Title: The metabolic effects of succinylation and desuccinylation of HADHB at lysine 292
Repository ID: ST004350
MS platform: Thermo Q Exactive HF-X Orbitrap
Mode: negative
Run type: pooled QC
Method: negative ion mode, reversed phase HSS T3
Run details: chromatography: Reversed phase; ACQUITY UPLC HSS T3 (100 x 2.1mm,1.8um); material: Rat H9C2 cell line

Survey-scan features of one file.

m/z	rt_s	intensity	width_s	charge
544.176	299	6.3e5	5	-
582.374	299	4.9e5	9	-
330.174	299	1.6e6	5	1
167.070	299	1.2e6	6	-
616.285	299	9.7e5	7	-
359.165	299	7.7e5	5	-
231.124	300	6.6e5	6	-
322.165	300	5.5e5	10	-
115.058	300	5.3e5	14	-
221.118	300	4.5e5	7	-
559.234	301	7.1e5	8	-
200.137	301	5.7e5	5	-
136.098	301	4.8e5	10	-
226.986	301	4.4e5	3	-
125.096	302	6.1e6	5	1
158.060	302	1.5e6	17	-
211.096	302	1.4e6	9	-
167.107	302	7.3e5	14	-
170.044	302	4.7e5	27	-
586.240	303	1.3e6	4	-
301.069	303	9.5e5	9	-
616.293	303	7.0e5	7	-
212.927	303	6.9e5	40	-
165.054	303	6.6e5	10	-
209.066	303	4.7e5	15	-
160.052	304	2.2e6	4	-
192.944	304	1.5e6	6	-
257.058	304	1.5e6	4	-
262.170	304	1.3e6	4	2
377.036	304	1.2e6	15	-
316.158	304	6.5e5	6	-
111.044	304	5.9e5	26	-
524.929	304	5.5e5	37	-
159.044	304	5.2e5	4	-
239.091	304	5.1e5	42	-
195.101	305	3.6e6	5	-
227.129	305	3.3e6	6	1
127.075	305	2.4e6	6	-
279.121	305	2.0e6	8	-
193.050	305	1.6e6	6	-
148.015	305	1.6e6	5	-
357.222	305	1.3e6	5	-
269.088	305	1.3e6	14	-
237.111	305	1.2e6	4	-
151.050	305	9.5e5	6	-
153.128	305	6.0e5	8	-
175.039	305	4.9e5	4	-
270.954	305	4.8e5	5	-
181.973	305	2.9e6	5	-
299.025	305	1.9e6	4	-
287.150	305	9.9e5	13	-
191.071	305	7.1e5	14	-
263.877	305	4.6e5	3	-
285.170	305	4.5e5	14	-
121.038	305	4.5e5	45	-
386.211	306	3.9e6	6	1
306.077	306	2.9e6	65	-
164.017	306	1.8e6	4	-
490.222	306	1.1e6	5	-
634.259	306	7.1e5	7	-
750.541	306	5.3e5	16	-
195.065	306	5.2e5	9	-
348.145	307	2.8e6	4	-
154.989	307	2.5e6	4	-
524.243	307	2.4e6	4	1
187.133	307	1.9e6	4	-
502.113	307	1.1e6	3	-
294.480	307	1.1e6	32	-
345.148	307	6.6e5	4	-
253.053	308	4.8e5	6	-
139.075	308	1.5e6	4	-
293.097	308	6.2e5	3	-
149.060	309	5.7e6	5	1
265.107	309	8.1e5	7	-
178.026	309	7.9e5	4	-
570.197	309	7.5e5	8	-
313.111	309	5.3e5	14	-
155.001	310	2.1e6	83	-
514.281	310	1.3e6	14	1
257.176	310	7.8e5	9	-
243.159	310	6.0e5	28	-
702.246	310	4.8e5	5	-
108.901	310	4.4e5	6	-
362.161	311	1.3e6	4	-
415.065	311	6.4e5	4	-
97.065	311	5.5e5	8	-
100.003	311	4.8e5	37	-
151.075	311	4.4e5	20	-
324.178	311	3.8e6	4	1
340.153	311	3.5e6	4	1
264.157	311	2.9e6	4	-
225.148	311	2.8e6	3	-
300.135	311	2.7e6	4	-
253.092	311	1.2e6	6	-
362.135	311	1.1e6	4	-
309.101	311	7.7e5	9	-
305.171	311	7.1e5	3	-
235.133	311	6.9e5	10	-
254.030	311	6.7e5	4	-
101.019	311	5.3e5	16	-
